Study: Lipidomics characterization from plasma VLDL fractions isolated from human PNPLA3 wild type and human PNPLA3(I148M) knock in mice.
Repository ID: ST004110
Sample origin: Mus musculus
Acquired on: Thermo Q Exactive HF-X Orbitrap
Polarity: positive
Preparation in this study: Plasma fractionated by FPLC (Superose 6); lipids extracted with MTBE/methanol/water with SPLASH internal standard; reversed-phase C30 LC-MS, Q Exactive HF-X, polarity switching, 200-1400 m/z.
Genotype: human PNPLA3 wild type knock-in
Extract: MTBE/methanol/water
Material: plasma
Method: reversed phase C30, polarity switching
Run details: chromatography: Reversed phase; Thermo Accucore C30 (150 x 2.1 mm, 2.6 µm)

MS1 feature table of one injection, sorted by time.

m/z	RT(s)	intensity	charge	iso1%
252.1812	1210	1.5e5	-	-
264.1811	1210	1.3e5	-	-
224.1586	1210	1.2e5	-	-
235.1301	1211	2.5e5	-	-
1039.8091	1211	2.1e5	-	-
331.2092	1211	1.7e5	-	-
214.0500	1211	1.2e5	-	-
751.6328	1211	1.7e5	-	-
277.2021	1211	1.5e5	-	-
230.2479	1211	1.5e5	-	-
261.1962	1211	1.4e5	-	-
932.7715	1212	2.8e5	1	91
941.7007	1212	2.6e5	-	-
856.7397	1212	2.2e5	-	-
335.2190	1212	1.7e5	-	-
889.7620	1212	1.6e5	-	-
725.6879	1212	1.5e5	-	-
765.7202	1212	1.5e5	-	-
761.6723	1212	1.5e5	-	-
438.2276	1212	1.4e5	-	-
743.6781	1212	1.4e5	-	-
235.1915	1212	1.3e5	-	-
297.1922	1212	1.2e5	-	-
294.2279	1212	1.1e5	-	-
823.6792	1213	4.8e5	1	60
906.7557	1213	3.9e5	1	78
215.0791	1213	3.6e5	-	-
496.3849	1213	1.6e5	-	-
215.1756	1213	1.5e5	-	-
224.1502	1213	1.5e5	-	-
281.1722	1213	1.4e5	-	-
952.7456	1214	1.6e5	-	-
210.0851	1214	1.5e5	-	-
429.3188	1214	1.4e5	-	-
354.2852	1214	1.2e5	-	-
241.0957	1215	2.7e5	-	-
797.6631	1215	2.5e5	-	-
373.1833	1215	1.7e5	-	-
518.2600	1215	1.3e5	-	-
378.3207	1215	1.3e5	-	-
421.3520	1216	1.7e5	-	-
563.5339	1216	1.6e5	-	-
267.1569	1216	1.5e5	-	-
406.2931	1217	1.7e5	-	-
210.1795	1217	1.5e5	-	-
201.1234	1217	1.4e5	-	-
211.1441	1217	1.3e5	-	-
915.7763	1218	4.0e5	-	-
211.1805	1218	2.2e5	-	-
637.6251	1218	1.8e5	-	-
452.3583	1218	1.9e5	-	-
283.1875	1218	1.7e5	-	-
297.1670	1218	1.6e5	-	-
220.1057	1218	1.5e5	-	-
222.1349	1218	1.4e5	-	-
207.1492	1218	1.2e5	-	-
891.6845	1219	3.5e5	1	64
227.1002	1219	3.4e5	-	-
207.0852	1219	3.2e5	-	-
237.1335	1219	2.5e5	-	-
975.7412	1219	2.4e5	1	81
266.1966	1219	2.1e5	-	-
263.1492	1219	1.7e5	-	-
217.6839	1219	1.5e5	-	-
258.1562	1219	1.5e5	-	-
263.1866	1219	1.5e5	-	-
252.1812	1219	1.4e5	-	-
270.1559	1219	1.3e5	-	-
996.7986	1220	3.1e5	1	54
313.1981	1220	2.2e5	-	-
279.1815	1220	2.1e5	-	-
243.1816	1220	2.1e5	-	-
726.6113	1220	1.9e5	-	-
210.0985	1220	1.7e5	-	-
277.2020	1220	1.6e5	-	-
880.7201	1220	1.5e5	-	-
272.1857	1220	1.4e5	-	-
667.6634	1220	1.4e5	-	-
766.7195	1220	1.4e5	-	-
1015.8127	1221	2.8e5	-	-
770.6904	1221	2.2e5	-	-
915.6850	1221	2.2e5	-	-
938.7982	1221	2.1e5	-	-
351.3298	1222	2.0e5	-	-
665.5994	1222	1.9e5	-	-
939.8110	1223	2.4e5	-	-
381.1495	1223	2.2e5	-	-
266.1475	1223	1.7e5	-	-
409.1983	1223	1.6e5	-	-
437.1934	1223	1.6e5	-	-
430.3643	1223	1.5e5	-	-
700.6070	1224	3.4e5	-	-
255.2179	1224	2.2e5	-	-
313.9962	1224	2.1e5	-	-
224.1876	1224	2.1e5	-	-
311.2557	1224	2.0e5	-	-
224.1943	1224	1.8e5	-	-
281.1721	1224	1.2e5	-	-
882.7551	1225	4.6e5	1	60
916.7810	1225	2.8e5	-	-
